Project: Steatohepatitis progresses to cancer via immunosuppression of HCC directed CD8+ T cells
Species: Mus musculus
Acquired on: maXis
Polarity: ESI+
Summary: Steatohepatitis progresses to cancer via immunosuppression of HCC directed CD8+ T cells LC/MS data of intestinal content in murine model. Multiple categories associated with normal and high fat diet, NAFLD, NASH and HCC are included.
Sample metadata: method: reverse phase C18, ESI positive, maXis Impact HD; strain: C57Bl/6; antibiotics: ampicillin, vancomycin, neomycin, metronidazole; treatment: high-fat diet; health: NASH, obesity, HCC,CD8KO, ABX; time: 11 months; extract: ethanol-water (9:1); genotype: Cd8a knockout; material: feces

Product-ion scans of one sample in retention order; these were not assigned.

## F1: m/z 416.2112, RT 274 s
**main peaks, above 10% of base peak** 195.103 177.091 130.050 162.022 180.031 120.081 160.044 233.155 121.104 138.025 414.255 86.097 251.156 122.029 135.047 189.166 159.092 167.077 161.095
**other peaks, below 10%** 191.081 178.097 109.097 206.162 215.140 93.069 269.170 110.072 187.055 164.034 145.103 202.173 239.161 271.177 414.191 95.083 397.304

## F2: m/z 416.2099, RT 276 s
**main peaks, above 10% of base peak** 195.102 177.093 180.033 130.050 162.023 196.106 237.183 81.068 416.208
**other peaks, below 10%** 414.233 414.265 86.096 414.324 235.170 397.306 120.013 91.053 95.087 160.038 217.158 164.036 187.149 223.171 237.125 352.165 109.104 167.091 131.082 251.166 380.182 155.086 121.104 122.027 129.107 233.158 279.230

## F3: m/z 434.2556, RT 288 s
**main peaks, above 10% of base peak** 434.256 399.326 432.326 414.309 416.252 432.235 295.231 122.029 160.043 311.221 145.104 413.307 277.213 146.028 159.118 293.210 143.093 139.114 106.067 130.049 195.140 215.148 241.191 296.225
**other peaks, below 10%** 173.130 242.121 417.336 324.138 129.070 114.036 211.134 227.179 398.244 209.131 133.065 255.212

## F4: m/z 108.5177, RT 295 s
**main peaks, above 10% of base peak** 96.011 87.004 105.016 82.996

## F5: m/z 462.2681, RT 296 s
**main peaks, above 10% of base peak** 414.213 460.266 460.304 95.088 443.272 161.041 429.305 86.095 162.025 161.135 269.196 445.295 126.023 442.267 237.177 255.220 175.145 444.289 130.050 143.083 175.110 201.074 85.023 427.292 187.112 317.097 158.099 111.041 415.211 159.095 163.116 459.292 459.727 123.074 129.101 166.028

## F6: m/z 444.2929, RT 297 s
**main peaks, above 10% of base peak** 444.298 429.298 130.050 199.150 123.082 143.085 427.282 122.028 147.119 227.092 229.160 442.237 126.023 353.208 123.116 211.145 409.266 83.087 425.206 267.177 81.070 149.095 197.133 204.088 437.210 442.285 99.079 134.078 281.146 309.191 423.179 141.043 86.094 148.063 303.222 262.045

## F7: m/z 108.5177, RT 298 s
**main peaks, above 10% of base peak** 87.005 96.010 99.013 86.014 99.950 98.900

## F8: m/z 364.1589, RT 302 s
**main peaks, above 10% of base peak** 162.022 233.098 177.039 130.050 218.077 203.055 308.104 345.181 167.070 362.231 234.106 303.189 160.044 227.144 233.057 161.134 120.082 347.187 349.197 220.078 151.112 219.082 217.070 316.192
**other peaks, below 10%** 205.054 126.103 187.111 348.184 268.133 172.946 348.212 217.126 120.996 201.133 346.148 159.054

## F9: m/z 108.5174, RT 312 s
**main peaks, above 10% of base peak** 87.004 96.011 95.975 78.001 86.005 82.996

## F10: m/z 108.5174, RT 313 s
**main peaks, above 10% of base peak** 96.010 87.005 86.006 105.016 95.032

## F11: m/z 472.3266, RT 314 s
**main peaks, above 10% of base peak** 472.327 253.197 299.202 145.100 171.119 293.213 149.099 135.117 85.028 470.317 143.088 213.162
**other peaks, below 10%** 454.255 470.216 91.055 126.025 315.194 131.087 456.305 215.138 164.038 309.201 279.108 109.100 276.170 147.087 175.117 454.290 350.228 438.218 114.052 160.041 139.117 179.107 123.117 169.103

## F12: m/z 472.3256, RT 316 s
**main peaks, above 10% of base peak** 472.327 171.118 470.209 161.133 291.196 299.199 199.150 195.141 455.312 121.101 469.290 470.306 225.102 456.311 145.099 309.205 159.115 164.036 160.043 299.138 453.316 133.103 193.126
**other peaks, below 10%** 187.109 301.157 438.529 147.123 197.134 295.218 110.070 166.123 210.146 257.157 454.226 469.225 163.109

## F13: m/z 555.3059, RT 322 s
**main peaks, above 10% of base peak** 555.308 553.293
**other peaks, below 10%** 130.049 85.029 144.102 122.028 133.100 333.209 504.318 520.304 119.085 226.107 502.297 392.278 126.024 160.045 189.162 224.092 131.087 331.189 171.118 517.315 553.217 552.253 521.315 123.120 162.022 519.245 95.087 189.125 430.256 426.275 86.097 225.163 552.331 121.100

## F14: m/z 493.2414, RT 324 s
**main peaks, above 10% of base peak** 493.243 317.211 315.197 333.206 131.069 491.296 491.257 491.232 120.079 187.146 159.116 271.205 490.348 473.256 219.170 161.093 317.172 167.108 231.137 109.100 136.080 473.290 293.211 191.107 472.276 175.120 269.191 199.146 491.356 173.131 335.182 318.216 475.284 122.103 239.171 139.076

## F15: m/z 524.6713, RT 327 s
**main peaks, above 10% of base peak** 160.042 333.092 524.673 114.038 506.341 411.289 106.065 522.322 393.279 162.036
**other peaks, below 10%** 183.116 120.081 255.212 334.100 133.102 126.022 145.102 149.133 161.048 303.194 522.230 251.180 429.299 217.063 202.067 185.098 191.081 159.115 201.064 259.077 275.206 122.025 504.313 171.120 163.073 349.290

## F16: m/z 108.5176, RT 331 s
**main peaks, above 10% of base peak** 87.005 96.012 99.015
**other peaks, below 10%** 105.008

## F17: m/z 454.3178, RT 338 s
**main peaks, above 10% of base peak** 454.316
**other peaks, below 10%** 275.199 160.044 157.099 267.177 436.213 110.074 452.309 93.069 120.084 189.126 452.210 80.046 106.067 126.017 271.170 439.238 177.092 425.307 85.026 137.095 145.102 342.142 112.084 285.188 390.308 227.180 257.191 433.238 135.119 171.121 233.155 133.100 131.045 147.110 177.132

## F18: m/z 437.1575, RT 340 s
**main peaks, above 10% of base peak** 160.044 106.066 333.092 201.064 114.038 159.089 324.137
**other peaks, below 10%** 421.283 304.106 437.163 110.071 161.093 191.081 157.077 428.654 151.111 297.183 143.085 163.089 247.126 381.264 87.027 146.059 365.176 374.236 147.091 75.025 86.096 136.076 165.085 175.085 204.176 221.157 303.148 130.054 227.183

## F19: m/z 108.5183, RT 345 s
**main peaks, above 10% of base peak** 87.003 96.010 87.065 99.118

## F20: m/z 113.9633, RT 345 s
**main peaks, above 10% of base peak** 113.963 90.947

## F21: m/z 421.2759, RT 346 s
**main peaks, above 10% of base peak** 197.081 402.265 403.268 245.229 263.236 164.038 402.229 165.129 83.084 119.088 125.095 95.085 139.111 160.043 281.247 121.105 165.087 149.130 135.116 88.037 203.180 406.222 384.264 122.028 198.089 401.340 113.101 86.098 126.023 277.226 125.134 175.142 397.745 93.069 282.248 197.155

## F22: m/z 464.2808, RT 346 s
**main peaks, above 10% of base peak** 464.283 462.294 201.166 135.079 161.093 109.102 239.184 160.043 462.336 447.295 211.151 149.096 449.315 405.233 446.297 191.173 187.118 461.281 121.101 381.281
**other peaks, below 10%** 340.266 161.131 223.153 234.153 462.162 323.255 179.144 203.174 275.200 127.119 136.074 219.103 346.199 368.276 195.061 449.218

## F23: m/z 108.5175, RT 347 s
**main peaks, above 10% of base peak** 98.513 87.003
**other peaks, below 10%** 97.515 86.006

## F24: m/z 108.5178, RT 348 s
**main peaks, above 10% of base peak** 87.004 96.008 86.006 92.000 105.015

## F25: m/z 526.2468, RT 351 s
**main peaks, above 10% of base peak** 197.082 160.043 526.244 413.303 524.672 198.082 333.093
**other peaks, below 10%** 237.113 263.128 114.035 231.101 126.024 509.263 401.232 106.066 201.065 276.127 342.174 222.083 245.114 426.303 81.070 221.076 523.292 209.084 524.299 383.216 95.085 524.271 369.208 237.152 511.258 287.195 414.308 507.301 162.042

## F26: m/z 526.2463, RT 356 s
**main peaks, above 10% of base peak** 197.081 526.246 160.043 198.086 237.112
**other peaks, below 10%** 413.305 263.129 276.128 524.669 401.235 508.236 523.326 106.067 333.090 121.101 523.353 507.325 330.174 523.280 206.042 506.324 524.263 505.327 342.172 279.237 154.065 523.245 395.293

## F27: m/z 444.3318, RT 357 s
**main peaks, above 10% of base peak** 444.335 130.051 442.356
**other peaks, below 10%** 442.325 135.115 121.100 428.286 301.250 86.097 165.094 237.223 427.284 145.101 425.231 407.292 122.029 429.298 427.227 285.213 111.081 271.208 275.151 406.267 189.098 194.164 393.277 353.227 389.199 85.027 320.204 144.102 131.089 177.169 363.232 180.094 311.254

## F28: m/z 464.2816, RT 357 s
**main peaks, above 10% of base peak** 464.283 462.290 163.110 173.125 444.234 445.239 447.302 462.339 211.114 323.256 160.045 446.289 184.078 461.305 126.022 239.163 287.200 159.117 143.086 177.129 444.271 208.068 141.089 201.165 365.715 128.025 145.065 395.300 403.250 125.098 409.220 293.252 249.090 385.240 429.301 141.058

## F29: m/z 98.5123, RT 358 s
**main peaks, above 10% of base peak** 96.008 87.005 97.011 95.990

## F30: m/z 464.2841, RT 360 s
**main peaks, above 10% of base peak** 464.281 184.075 445.293 159.120 462.258 209.136 163.115 201.164 462.305 334.765 149.134 133.101 91.056 461.320 155.085 444.348 86.100 167.085 172.116 374.733 126.026 159.070 178.130 244.138 247.164 109.102 231.136 348.213 420.762 166.089 169.100 304.082 317.191 151.041 217.087 375.192

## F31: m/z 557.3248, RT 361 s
**main peaks, above 10% of base peak** 557.327 555.314 335.224
**other peaks, below 10%** 161.134 555.250 456.316 554.293 365.324 85.027 540.331 205.196 149.131 383.326 99.045 187.144 173.135 536.261 518.294 119.088 246.190 345.182 144.102 554.346 284.170 476.282 120.078 213.070 274.108 130.085 160.041 311.226 231.141 278.142 121.100 277.153 333.200

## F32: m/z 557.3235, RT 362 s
**main peaks, above 10% of base peak** 557.327 555.308 85.028
**other peaks, below 10%** 333.211 335.222 135.086 554.278 520.297 317.207 539.349 554.258 430.228 130.086 133.101 126.025 249.187 164.033 148.097 189.165 380.277 336.225 79.053 157.103 144.101 554.352 93.071 536.248 132.099 173.136 274.112 379.181 472.307 502.308 523.329 500.300 538.253

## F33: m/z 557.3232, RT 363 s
**main peaks, above 10% of base peak** 557.322 555.309 85.028 335.222 160.044
**other peaks, below 10%** 554.293 211.147 130.088 147.118 201.166 494.338 187.149 213.166 144.098 135.115 251.201 336.230 164.040 555.216 175.116 189.166 137.092 537.282 276.137 108.089 191.191 521.336 227.100 555.370 462.275 497.326 161.133 414.277 499.260 121.103 419.243

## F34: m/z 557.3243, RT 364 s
**main peaks, above 10% of base peak** 557.329 555.306 335.223 555.369
**other peaks, below 10%** 122.027 159.121 85.029 144.099 464.282 120.082 184.072 495.310 191.182 207.100 541.297 213.169 116.070 503.305 185.135 279.243 131.088 229.160 249.150 365.320 191.139 205.169 541.358 555.190 441.327 519.334 95.086 121.103 155.088 181.200 243.087 333.188

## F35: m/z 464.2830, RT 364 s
**main peaks, above 10% of base peak** 464.283 462.292 462.279 184.072 130.052 126.025 185.135 177.130 287.200 135.118 161.131 159.119 428.284 370.232 445.319 461.250 121.100 173.128 160.044 241.192 273.177 447.223 119.088 174.133 96.095 402.265 155.087 401.251 164.039 185.073 445.283 247.170 333.087 461.314 91.053 400.286

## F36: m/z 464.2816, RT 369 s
**main peaks, above 10% of base peak** 464.278 462.322 86.096 184.073 462.291 131.084 175.113 126.021 461.297 120.085 149.132 351.270 160.042 252.193 287.202 171.117 132.105 145.101 166.036 130.054 429.304 163.121 241.186 209.125 119.084 169.102 297.214 439.189 181.818 341.282 277.219 169.122 444.079 165.040 462.219 366.253

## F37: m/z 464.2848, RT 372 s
**main peaks, above 10% of base peak** 184.075 461.280 131.088 462.300 133.101 135.117 173.131 126.026 161.133 351.183 372.195 124.999 462.267 251.205 109.103 163.147 239.140 301.220 430.307 159.076 227.176 269.229 287.206 197.132 211.129 229.194 292.147 427.279 201.166 221.086 318.172 341.274 143.088 230.170 443.236 253.122

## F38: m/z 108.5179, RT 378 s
**main peaks, above 10% of base peak** 96.008 87.003 105.013 86.008 98.011

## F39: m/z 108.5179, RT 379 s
**main peaks, above 10% of base peak** 98.512 87.005 96.010
**other peaks, below 10%** 108.517 87.343 87.218

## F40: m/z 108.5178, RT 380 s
**main peaks, above 10% of base peak** 96.009 87.006 82.997 86.010 99.952 99.016 105.011
